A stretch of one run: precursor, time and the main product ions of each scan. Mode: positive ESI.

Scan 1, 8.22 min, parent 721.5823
{"msms": {"99.0782": 190,"101.0971": 125,"115.0636": 111,"117.0888": 287,"175.1361": 176,"184.8920": 104,"185.1184": 118,"186.1214": 255,"215.1430": 270,"233.1767": 164,"235.1629": 253,"244.1671": 323,"273.1902": 282,"302.2075": 137,"302.7098": 166,"313.1971": 197,"331.2115": 205,"371.2401": 137,"389.2436": 116,"447.2937": 245,"545.3727": 147,"563.3695": 294,"564.3808": 113,"582.7861": 111,"619.4005": 111,"621.4139": 347,"622.4160": 156,"679.4630": 113,"684.4535": 135,"684.9562": 132,"717.5124": 166,"718.7989": 101,"719.5086": 137,"721.5854": 999}}

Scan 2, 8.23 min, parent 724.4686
{"msms": {"111.0919": 135,"115.0747": 148,"133.0834": 148,"158.9605": 151,"175.1324": 154,"186.1211": 202,"195.1425": 135,"215.1434": 376,"216.9220": 151,"233.1829": 190,"244.1660": 193,"273.1854": 424,"302.2056": 283,"313.2009": 180,"331.2086": 218,"344.8633": 135,"389.2526": 350,"445.2815": 141,"447.2877": 373,"448.3022": 231,"505.3550": 151,"554.8831": 148,"563.3766": 270,"621.4186": 215,"686.4454": 177,"709.4481": 167,"720.9537": 135,"721.5803": 855,"722.5024": 228,"722.5825": 530,"724.4672": 999}}

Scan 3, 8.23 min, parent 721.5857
{"msms": {"99.0792": 226,"117.0908": 307,"157.1053": 270,"158.9652": 189,"175.1291": 192,"182.1324": 149,"184.8930": 236,"186.1228": 223,"206.1386": 179,"215.1417": 304,"226.9551": 138,"273.1866": 513,"313.2051": 243,"329.1915": 159,"389.2562": 378,"447.2873": 294,"448.3016": 192,"449.1882": 179,"505.3367": 378,"506.3279": 253,"563.3641": 240,"564.3691": 277,"621.4125": 317,"622.4354": 348,"679.4614": 364,"680.4659": 186,"719.5682": 165,"721.5908": 999}}

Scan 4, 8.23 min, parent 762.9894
{"msms": {"89.0610": 93,"145.0662": 70,"158.9671": 146,"160.1078": 90,"216.9205": 115,"221.1535": 80,"226.9496": 120,"251.1201": 100,"260.1297": 93,"320.8431": 65,"325.2930": 125,"345.1950": 93,"347.8201": 63,"354.9787": 90,"362.8763": 80,"365.1314": 85,"371.2421": 63,"446.2377": 68,"447.2791": 60,"547.8019": 80,"556.7697": 100,"556.8688": 133,"620.7676": 75,"689.4600": 88,"717.2338": 65,"718.4673": 73,"724.3288": 73,"727.3989": 103,"727.4841": 146,"728.4953": 999,"728.8452": 110,"729.0014": 751,"729.4985": 183,"736.5048": 63,"759.5505": 120,"760.5378": 105}}

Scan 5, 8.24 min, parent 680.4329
{"msms": {"81.0735": 35,"107.9792": 35,"133.0990": 55,"184.8832": 38,"200.9571": 43,"214.1270": 68,"226.9492": 58,"301.2130": 31,"327.2412": 52,"334.1336": 32,"337.1028": 589,"338.1126": 80,"345.2425": 36,"346.7751": 34,"362.7532": 35,"365.0992": 80,"365.1356": 999,"366.1370": 174,"419.7636": 70,"423.0003": 32,"435.2237": 43,"445.2708": 54,"492.1502": 31,"528.2846": 39,"543.3137": 40,"648.9401": 35,"650.2051": 66,"657.3556": 39,"677.2626": 44,"677.4095": 221,"677.7868": 32,"678.4108": 138}}

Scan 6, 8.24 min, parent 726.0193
{"msms": {"99.0789": 178,"101.0930": 178,"117.0898": 172,"157.1177": 165,"175.1333": 184,"185.1114": 115,"215.1512": 176,"226.9533": 145,"233.1745": 172,"244.1648": 238,"273.1856": 113,"302.2132": 97,"331.2064": 117,"331.2292": 125,"337.1037": 159,"360.2573": 105,"389.2577": 101,"447.3016": 210,"505.3417": 123,"506.3337": 143,"564.3788": 99,"592.8170": 141,"621.4194": 125,"622.4195": 161,"717.4835": 99,"717.5181": 109,"718.0112": 196,"722.4817": 143,"722.5707": 161,"723.4050": 129,"723.5062": 147,"724.4620": 963,"726.0197": 999}}

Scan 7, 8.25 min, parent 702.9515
{"msms": {"85.1021": 92,"89.0519": 107,"115.0759": 95,"147.0842": 98,"157.1232": 157,"158.9639": 133,"159.1320": 80,"175.1289": 184,"184.1490": 133,"184.8888": 166,"226.9540": 524,"233.1693": 252,"254.9002": 80,"262.1969": 77,"287.0428": 101,"313.1821": 83,"337.1007": 127,"338.1104": 83,"349.7679": 116,"362.9200": 116,"365.1316": 445,"430.9116": 237,"464.2524": 86,"515.8885": 86,"603.4072": 187,"632.4374": 148,"639.8824": 83,"669.4498": 142,"669.9274": 208,"670.4370": 148,"680.3943": 92,"683.3254": 95,"699.9744": 308,"700.4789": 202,"700.9653": 166,"702.9515": 999}}

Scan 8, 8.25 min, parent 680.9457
{"msms": {"181.0824": 30,"184.8850": 36,"197.1115": 33,"200.9568": 32,"226.9612": 55,"236.1485": 50,"243.1199": 30,"250.2585": 40,"279.2232": 30,"297.1773": 35,"307.0143": 32,"335.2587": 32,"336.9235": 55,"337.0569": 69,"337.1011": 611,"338.1050": 101,"343.2297": 34,"363.7431": 30,"364.4182": 35,"365.1343": 999,"366.1422": 199,"421.7708": 32,"480.2597": 34,"527.3380": 39,"611.3317": 32,"658.3672": 32,"669.1973": 46,"670.4585": 50,"677.4088": 95,"677.9125": 50,"677.9672": 81,"678.4116": 68,"678.4818": 57,"680.9431": 338}}

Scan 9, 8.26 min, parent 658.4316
{"msms": {"80.9462": 492,"81.0315": 857,"87.0428": 872,"128.9539": 460,"158.9670": 729,"171.0768": 396,"184.8937": 460,"199.0912": 428,"213.1127": 349,"284.9171": 476,"286.9080": 428,"300.9329": 381,"306.1583": 444,"313.2079": 523,"320.8575": 698,"331.2337": 381,"333.1765": 444,"356.3571": 381,"420.2207": 476,"456.8419": 460,"463.1586": 396,"524.8089": 381,"545.3737": 428,"551.2478": 460,"595.4172": 396,"636.6805": 365,"654.4249": 555,"655.2372": 492,"655.4295": 777,"655.9396": 968,"656.4253": 999,"656.4679": 349}}

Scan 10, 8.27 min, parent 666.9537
{"msms": {"87.0447": 837,"90.9767": 179,"203.1252": 150,"226.9535": 309,"227.9537": 88,"229.0864": 91,"229.1399": 131,"261.1716": 114,"302.2153": 105,"325.1999": 136,"359.2060": 94,"365.1331": 201,"440.2015": 91,"509.3451": 88,"589.3417": 116,"599.4291": 999,"600.4339": 502,"601.4309": 94,"621.4108": 179,"646.4312": 267,"646.4728": 111,"646.9252": 190,"649.3754": 97,"650.0370": 102,"650.3391": 114,"664.4630": 304,"664.9717": 165,"665.3207": 102,"665.4270": 167,"666.9554": 755}}

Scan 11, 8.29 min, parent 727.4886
{"msms": {"117.0910": 18,"175.1325": 24,"184.8937": 18,"204.1589": 17,"215.1415": 31,"226.9523": 44,"233.1754": 20,"243.1577": 21,"273.1718": 26,"273.7133": 23,"320.8477": 15,"337.1064": 96,"338.1018": 17,"436.7865": 17,"447.2835": 15,"456.8268": 20,"505.3243": 16,"632.9853": 16,"659.3681": 19,"671.2715": 17,"685.4264": 30,"686.4219": 22,"720.1641": 15,"724.4701": 88,"724.7317": 15,"724.9797": 86,"725.3749": 15,"725.4969": 39,"725.7286": 16,"725.8168": 19,"725.9668": 26,"727.4922": 999}}

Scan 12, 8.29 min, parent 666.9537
{"msms": {"87.0425": 639,"226.9089": 251,"226.9514": 622,"240.8571": 183,"254.1420": 194,"258.1654": 257,"267.1785": 188,"360.8700": 205,"362.9300": 177,"365.1292": 200,"429.3174": 200,"570.2593": 274,"599.4293": 874,"600.4409": 223,"613.3391": 228,"618.4173": 371,"621.4149": 314,"632.4505": 194,"646.4307": 999,"647.4444": 291,"662.8087": 177,"663.4711": 205,"664.4270": 257,"664.4871": 325,"665.3246": 188,"665.4329": 303,"666.9539": 702}}

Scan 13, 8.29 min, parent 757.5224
{"msms": {"155.0711": 53,"157.1290": 39,"169.9771": 36,"176.9793": 31,"200.9509": 36,"208.1142": 47,"215.1365": 31,"219.1022": 27,"226.8721": 34,"226.9510": 122,"231.1597": 32,"252.8650": 38,"294.9352": 35,"358.8416": 27,"365.1409": 184,"366.1375": 49,"368.1484": 28,"415.2768": 29,"420.3711": 27,"445.2935": 29,"446.2847": 29,"456.8495": 32,"624.8578": 36,"639.3401": 29,"719.5327": 46,"721.6396": 32,"727.4912": 33,"754.6222": 35,"755.0424": 100,"755.4523": 38,"755.5159": 62,"757.5192": 999}}

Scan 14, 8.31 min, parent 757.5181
{"msms": {"81.0361": 19,"184.8854": 22,"205.0425": 17,"205.1545": 15,"213.1155": 18,"215.1501": 17,"226.9510": 53,"244.1705": 20,"256.9630": 16,"265.2153": 16,"271.1566": 22,"282.2087": 22,"294.9467": 18,"337.1110": 20,"365.1355": 196,"366.1382": 33,"488.8963": 23,"570.7068": 21,"575.3885": 15,"667.6967": 16,"673.4625": 18,"681.4698": 18,"721.8895": 23,"728.5133": 16,"729.0010": 24,"729.3253": 18,"746.5276": 15,"753.9902": 15,"754.2090": 15,"755.0316": 32,"755.1064": 22,"755.5352": 74,"757.5203": 999}}

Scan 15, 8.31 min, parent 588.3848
{"msms": {"99.0791": 97,"101.0955": 38,"141.0494": 32,"157.1216": 55,"162.0943": 39,"184.8866": 115,"216.9227": 34,"221.1424": 35,"226.9466": 54,"253.1347": 34,"261.1095": 34,"271.1506": 59,"277.1392": 38,"295.1873": 46,"312.8095": 31,"313.1982": 36,"327.3277": 32,"344.7843": 36,"352.8974": 35,"378.7662": 31,"381.8162": 43,"382.0535": 34,"386.8992": 38,"405.7275": 46,"445.7220": 50,"483.4168": 50,"565.3857": 34,"585.3912": 54,"585.4418": 58,"586.3987": 40,"588.3857": 999}}

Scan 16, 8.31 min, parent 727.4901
{"msms": {"87.0433": 43,"184.8917": 105,"185.8890": 44,"192.0054": 42,"215.1186": 47,"226.9491": 57,"240.1622": 34,"291.2086": 35,"302.2091": 37,"331.2329": 71,"337.1057": 900,"337.9006": 43,"338.1046": 236,"339.1031": 46,"339.1220": 43,"383.1229": 39,"393.3018": 48,"395.0614": 36,"413.2681": 50,"414.2686": 35,"432.7905": 39,"503.3258": 57,"603.9165": 50,"609.0720": 42,"621.4185": 43,"640.4855": 52,"662.6419": 43,"679.4806": 35,"683.9391": 36,"722.2075": 39,"724.4766": 155,"724.6394": 45,"724.9847": 76,"725.3953": 40,"725.4809": 72,"727.4959": 999}}

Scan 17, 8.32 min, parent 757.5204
{"msms": {"117.0888": 16,"158.9533": 10,"175.1323": 12,"184.8900": 14,"215.1418": 11,"226.9473": 33,"231.1636": 11,"273.7018": 13,"362.9290": 9,"365.1388": 107,"366.1369": 25,"367.1558": 10,"398.2775": 11,"429.2582": 11,"447.2948": 10,"555.8073": 10,"658.9528": 10,"675.3476": 10,"710.2203": 10,"727.4949": 20,"729.0125": 11,"739.7040": 10,"747.0380": 10,"749.4940": 12,"753.4885": 16,"754.5121": 10,"755.0483": 57,"755.5273": 38,"757.5199": 999}}

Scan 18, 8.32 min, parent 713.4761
{"msms": {"156.0948": 31,"157.1145": 42,"184.8905": 44,"200.9509": 27,"214.1414": 27,"226.9510": 35,"243.1597": 39,"251.1879": 30,"268.8499": 24,"272.1613": 23,"306.8967": 21,"310.1373": 26,"310.9379": 27,"312.3195": 22,"315.1223": 28,"325.1964": 35,"337.1038": 32,"341.2243": 35,"385.2390": 25,"482.1032": 26,"495.3116": 22,"661.4447": 33,"680.4399": 55,"680.9420": 27,"690.4713": 72,"709.4066": 22,"709.4431": 28,"710.4032": 64,"710.4920": 28,"710.7856": 25,"710.9975": 57,"711.3943": 36,"711.5067": 97,"713.4725": 999}}

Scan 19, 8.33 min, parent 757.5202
{"msms": {"81.0300": 8,"117.0903": 15,"162.9960": 7,"175.1285": 12,"184.8879": 10,"186.1237": 11,"198.1199": 7,"215.1236": 7,"215.1532": 14,"226.9544": 27,"273.1642": 10,"296.8320": 7,"326.8799": 9,"365.1426": 35,"366.1371": 7,"443.7177": 7,"447.3014": 7,"619.3995": 8,"621.4165": 7,"653.5590": 8,"679.4597": 12,"719.4949": 8,"720.4854": 8,"727.4865": 8,"746.5308": 7,"755.0387": 46,"755.5381": 54,"757.5206": 999}}

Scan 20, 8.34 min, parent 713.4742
{"msms": {"87.0453": 70,"140.0688": 22,"156.0834": 25,"186.1226": 24,"189.9043": 24,"203.1272": 33,"226.9441": 35,"229.1435": 32,"231.0968": 23,"310.2363": 38,"313.1982": 21,"327.2943": 20,"342.8502": 23,"374.7567": 39,"377.0169": 24,"412.8334": 20,"447.9120": 22,"456.8362": 26,"499.3318": 31,"506.3479": 23,"592.8538": 22,"632.9241": 21,"633.3845": 26,"661.8779": 33,"661.9698": 23,"679.4850": 24,"681.3945": 20,"690.4650": 125,"690.9813": 100,"705.3983": 27,"710.4124": 22,"710.4920": 22,"711.0005": 33,"711.4096": 37,"711.5021": 96,"713.4748": 999}}

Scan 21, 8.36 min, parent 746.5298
{"msms": {"81.0324": 113,"101.0950": 144,"117.0910": 999,"118.0934": 95,"157.0960": 162,"175.1320": 534,"186.1225": 574,"187.1263": 140,"215.1463": 459,"233.1729": 347,"244.1679": 331,"273.1852": 461,"302.2108": 328,"302.7040": 140,"349.2601": 101,"360.2505": 99,"371.2392": 97,"389.2528": 227,"389.7707": 101,"447.2981": 245,"448.2959": 169,"472.9021": 137,"485.8430": 128,"487.3279": 97,"505.3323": 198,"512.3464": 92,"563.3765": 214,"564.3867": 151,"713.4700": 162,"713.9744": 171,"714.4714": 106,"737.4932": 95,"738.5143": 97,"744.8474": 860}}

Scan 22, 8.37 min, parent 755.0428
{"msms": {"81.0300": 211,"90.9750": 268,"117.0941": 276,"157.1087": 260,"157.1194": 244,"175.1333": 471,"176.1341": 199,"226.9511": 345,"302.2107": 240,"302.7101": 195,"331.7346": 264,"389.2540": 272,"437.1955": 211,"447.2916": 280,"505.3293": 544,"563.3688": 483,"603.3904": 248,"621.4202": 471,"679.4602": 199,"737.5009": 268,"746.5339": 183,"747.0342": 207,"752.4966": 211,"753.5208": 207,"755.0400": 999}}

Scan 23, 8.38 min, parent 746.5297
{"msms": {"81.0329": 271,"99.0822": 177,"101.0969": 430,"117.0914": 986,"157.1054": 133,"157.1236": 111,"175.1326": 558,"177.1216": 138,"186.1248": 602,"200.9515": 132,"215.1457": 939,"226.9506": 162,"233.1740": 223,"235.1615": 116,"244.1659": 463,"251.1878": 143,"273.1893": 586,"302.2058": 392,"313.1972": 145,"331.2177": 214,"331.7296": 130,"389.2551": 278,"429.2702": 125,"445.2689": 109,"447.2938": 300,"505.3401": 217,"563.3839": 318,"603.4151": 127,"621.4159": 129,"677.4481": 117,"679.4668": 262,"713.4687": 114,"737.5098": 190,"743.5209": 130,"744.8466": 999,"746.5328": 116}}

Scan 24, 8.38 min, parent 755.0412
{"msms": {"81.0332": 112,"99.0786": 146,"117.0921": 307,"175.1340": 219,"215.1481": 168,"244.1691": 161,"255.1579": 138,"264.1761": 140,"273.1892": 110,"302.7111": 125,"331.2282": 213,"337.1036": 200,"389.2498": 239,"503.3198": 125,"505.3293": 131,"534.3721": 127,"545.3631": 112,"563.3707": 307,"621.4135": 178,"679.4589": 311,"741.1465": 131,"741.5027": 116,"746.5369": 256,"747.0184": 172,"751.4944": 206,"752.5575": 138,"753.4908": 112,"755.0431": 999}}

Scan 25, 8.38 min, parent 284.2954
{"msms": {"84.0825": 57,"90.9769": 60,"142.9467": 88,"148.9385": 49,"199.1371": 60,"216.9164": 142,"240.2383": 140,"263.8867": 74,"264.8534": 60,"284.2915": 999}}

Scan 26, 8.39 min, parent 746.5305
{"msms": {"87.0452": 140,"99.0797": 299,"101.0978": 199,"115.0745": 146,"117.0900": 659,"157.1039": 125,"157.1240": 153,"175.1299": 403,"186.1260": 354,"206.1386": 221,"215.1446": 517,"226.9515": 114,"233.1752": 343,"244.1654": 596,"273.1899": 471,"291.2199": 121,"302.2053": 379,"302.7074": 101,"313.2108": 133,"331.2243": 261,"360.2529": 136,"389.2578": 186,"390.2584": 128,"447.2917": 200,"503.3206": 120,"505.3201": 131,"505.3499": 100,"561.3566": 103,"563.3674": 118,"621.4207": 139,"679.4718": 145,"680.4594": 103,"743.5215": 97,"744.1590": 138,"744.5093": 100,"744.8470": 999}}

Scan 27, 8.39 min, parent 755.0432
{"msms": {"87.0423": 192,"99.0789": 309,"117.0914": 707,"184.8895": 224,"213.1048": 170,"226.9520": 170,"233.1754": 226,"271.1425": 201,"273.1921": 252,"302.2083": 221,"302.7109": 161,"313.1982": 161,"320.8741": 178,"331.2212": 175,"360.2402": 156,"365.1326": 170,"371.2385": 198,"387.2363": 164,"389.2597": 241,"447.2867": 269,"505.3282": 396,"563.3773": 374,"621.4244": 365,"679.4536": 473,"737.4982": 243,"746.5609": 184,"747.0330": 178,"753.4831": 289,"755.0399": 999}}

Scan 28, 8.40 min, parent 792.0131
{"msms": {"90.9819": 39,"134.0890": 36,"200.9566": 57,"216.9249": 39,"226.9532": 70,"311.2832": 39,"317.7028": 35,"336.2751": 40,"337.1000": 77,"338.1121": 43,"369.2180": 36,"370.2306": 35,"388.8474": 59,"402.8834": 41,"428.7776": 41,"465.6823": 41,"556.7565": 67,"654.9374": 40,"729.2385": 37,"745.1124": 41,"755.9327": 60,"756.9897": 84,"757.3973": 60,"757.5201": 999,"758.0227": 873,"758.2917": 43,"758.5206": 404,"759.0327": 279,"759.5352": 56,"786.5934": 37,"788.4711": 45,"788.5664": 47,"789.4717": 84,"789.9268": 36,"790.0305": 39,"790.2747": 43}}

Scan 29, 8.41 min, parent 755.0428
{"msms": {"81.0319": 119,"101.0937": 103,"117.0882": 100,"175.1310": 224,"186.1243": 157,"215.1373": 98,"226.9494": 175,"244.1662": 271,"273.1833": 283,"302.2099": 213,"313.1930": 122,"331.2285": 206,"447.2901": 325,"503.3200": 140,"505.3385": 192,"506.3467": 110,"561.3561": 154,"563.3729": 250,"619.3946": 119,"679.4566": 131,"680.4639": 121,"737.4845": 110,"738.5114": 100,"746.5310": 126,"747.0319": 189,"753.5035": 194,"755.0492": 999}}

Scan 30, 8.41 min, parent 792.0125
{"msms": {"132.9884": 66,"137.0927": 46,"184.8863": 97,"213.1724": 49,"216.9192": 122,"226.9520": 77,"244.8580": 77,"252.8799": 79,"281.0045": 48,"320.8593": 66,"331.2099": 54,"337.1032": 61,"367.2370": 58,"379.1846": 44,"380.8398": 53,"482.1390": 44,"515.8860": 44,"521.8715": 59,"524.8773": 69,"594.3979": 49,"660.8398": 49,"674.6852": 61,"690.4627": 118,"756.5106": 220,"757.0143": 133,"757.3221": 61,"757.5207": 999,"758.0175": 908,"758.5251": 403,"759.0365": 77,"759.4919": 81,"768.5159": 48,"780.3365": 46,"787.5598": 46,"788.5485": 48,"789.5703": 56}}

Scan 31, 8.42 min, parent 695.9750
{"msms": {"81.0313": 105,"87.0447": 290,"203.1259": 105,"216.9163": 107,"226.9507": 334,"244.1624": 110,"336.9109": 88,"337.1035": 90,"341.1938": 88,"346.7906": 85,"352.8954": 95,"420.8893": 112,"430.9075": 93,"514.6963": 83,"591.3873": 88,"628.5090": 83,"667.3373": 85,"675.4542": 283,"675.9623": 144,"676.4326": 88,"693.0522": 93,"693.4911": 222,"694.4575": 100,"695.9733": 999}}

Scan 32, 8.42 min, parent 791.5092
{"msms": {"90.9776": 50,"107.0877": 48,"158.9614": 47,"162.0541": 59,"226.9541": 384,"230.9959": 48,"244.8478": 48,"252.8801": 144,"320.8610": 45,"321.8553": 48,"334.2228": 45,"362.8965": 45,"388.8474": 54,"419.2242": 59,"430.9142": 59,"490.8658": 45,"498.9000": 48,"628.7731": 54,"633.4966": 52,"652.9409": 47,"680.4874": 45,"745.2110": 47,"748.4834": 55,"753.9894": 47,"756.5117": 215,"757.0251": 92,"757.2260": 48,"757.5217": 999,"758.0239": 715,"758.5195": 308,"758.9743": 66,"759.0258": 142,"769.0082": 59,"787.5450": 113,"789.4858": 102,"789.5612": 61}}

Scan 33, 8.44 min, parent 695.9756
{"msms": {"87.0431": 604,"200.1221": 207,"226.9515": 360,"229.1372": 101,"229.1560": 158,"313.1960": 127,"316.3338": 98,"354.9158": 98,"362.7236": 89,"420.8890": 130,"430.9062": 138,"567.9832": 130,"623.4159": 89,"648.4140": 115,"649.4138": 101,"675.4501": 311,"675.7291": 121,"675.9506": 245,"676.4473": 250,"693.4077": 124,"693.4858": 161,"694.4542": 115,"695.9740": 999}}

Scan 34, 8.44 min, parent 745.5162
{"msms": {"81.0330": 148,"87.0465": 150,"99.0814": 341,"115.0743": 140,"117.0903": 430,"157.1229": 414,"175.1333": 210,"185.1149": 172,"197.1154": 145,"214.1330": 132,"215.1438": 242,"226.9614": 153,"233.1751": 508,"243.1576": 161,"244.1652": 999,"331.7291": 153,"350.7235": 153,"350.9228": 124,"360.2585": 159,"360.7483": 129,"387.2401": 210,"389.2501": 161,"447.2933": 363,"503.3168": 134,"505.3287": 301,"619.4009": 161,"621.4117": 210,"679.4589": 336,"724.1185": 129,"737.5082": 285,"742.4996": 516,"742.8456": 180,"742.9998": 465,"743.4823": 279,"744.0012": 142,"745.5124": 567}}

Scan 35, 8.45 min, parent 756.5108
{"msms": {"115.0737": 27,"117.0911": 27,"157.1219": 14,"175.1310": 24,"215.1458": 22,"216.9244": 21,"226.9442": 21,"233.1738": 16,"243.1573": 14,"244.1640": 15,"273.1870": 14,"302.2066": 24,"387.2227": 17,"389.2642": 31,"447.3015": 22,"505.3334": 18,"563.3694": 24,"564.3797": 21,"621.4139": 22,"622.4075": 13,"634.8767": 14,"679.4695": 16,"734.4697": 17,"746.0344": 17,"746.5367": 18,"753.5182": 17,"753.7712": 14,"754.0404": 43,"754.5278": 33,"754.6187": 17,"756.5114": 999}}

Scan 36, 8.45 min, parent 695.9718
{"msms": {"81.0293": 155,"87.0446": 326,"145.0820": 116,"158.9669": 95,"200.1199": 109,"226.8733": 86,"226.9534": 287,"255.1635": 123,"258.1639": 95,"287.1786": 266,"318.8037": 76,"325.1978": 113,"337.1003": 141,"338.1044": 109,"362.9316": 81,"399.2421": 81,"417.2255": 111,"430.3002": 79,"445.2688": 90,"503.3112": 132,"629.2789": 88,"675.4537": 136,"675.9562": 86,"693.4233": 79,"693.4749": 125,"695.9734": 999}}

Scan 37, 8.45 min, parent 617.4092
{"msms": {"81.0294": 28,"158.1283": 39,"173.1206": 29,"206.1392": 35,"226.9510": 56,"235.1624": 74,"276.0351": 31,"285.8230": 35,"297.1976": 30,"337.1110": 48,"338.1046": 33,"346.7875": 51,"442.6982": 31,"454.9570": 28,"473.2923": 29,"494.1666": 29,"543.2719": 27,"552.8252": 32,"573.3898": 47,"578.1275": 28,"582.8886": 27,"596.8744": 29,"600.7339": 27,"614.5930": 27,"614.9366": 93,"615.0366": 27,"615.4379": 112,"615.4933": 117,"615.5667": 66,"617.4088": 999}}

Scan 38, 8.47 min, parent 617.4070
{"msms": {"90.9772": 26,"99.0786": 38,"117.0931": 50,"157.1217": 38,"184.8893": 80,"207.1431": 38,"226.9548": 43,"227.9558": 26,"234.9214": 25,"247.8280": 28,"273.1821": 28,"337.1024": 45,"338.1046": 48,"345.1017": 32,"346.7917": 28,"349.9696": 30,"372.2488": 32,"452.4205": 26,"525.3434": 25,"554.3780": 27,"565.3854": 27,"565.8828": 35,"574.9451": 28,"581.3080": 27,"582.8759": 51,"584.4029": 26,"592.3995": 29,"594.3998": 51,"614.9322": 64,"615.3389": 29,"615.4344": 104,"615.4846": 77,"615.5809": 67,"617.4088": 999}}

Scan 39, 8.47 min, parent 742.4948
{"msms": {"101.0945": 102,"115.0803": 54,"117.0918": 89,"128.9562": 47,"175.1315": 88,"184.8904": 50,"185.1205": 52,"200.1285": 69,"216.9331": 58,"226.9492": 131,"244.1690": 47,"247.8284": 50,"292.1709": 43,"311.7164": 46,"337.1048": 124,"363.9207": 55,"387.2394": 54,"430.9108": 51,"445.2680": 42,"503.3363": 43,"505.3499": 46,"543.3550": 50,"545.4041": 46,"563.3632": 58,"619.4052": 58,"641.9382": 52,"679.4471": 48,"719.4756": 56,"735.4797": 59,"737.5480": 55,"738.9047": 46,"739.4750": 59,"740.0156": 133,"740.5320": 97,"740.9885": 67,"742.4933": 999}}

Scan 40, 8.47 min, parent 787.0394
{"msms": {"87.0461": 23,"140.0698": 25,"184.8947": 30,"186.1003": 26,"213.0127": 25,"233.1796": 24,"252.8709": 45,"274.9492": 26,"289.6926": 27,"295.1973": 24,"329.2035": 27,"336.9276": 30,"378.9169": 29,"397.8379": 23,"399.2314": 28,"422.2400": 23,"427.2971": 26,"542.1257": 24,"584.9090": 36,"592.8192": 24,"721.1476": 25,"747.5371": 31,"749.4645": 25,"750.0197": 27,"756.5179": 72,"757.0063": 88,"757.3684": 24,"757.5110": 105,"758.0262": 71,"758.5282": 32,"783.0370": 37,"784.0591": 66,"784.5863": 30,"785.0020": 46,"785.5248": 66,"787.0388": 999}}

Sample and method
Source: Homo sapiens
Instrument: maXis
Sample: material: feces
Project: Danone fermentation study
MassIVE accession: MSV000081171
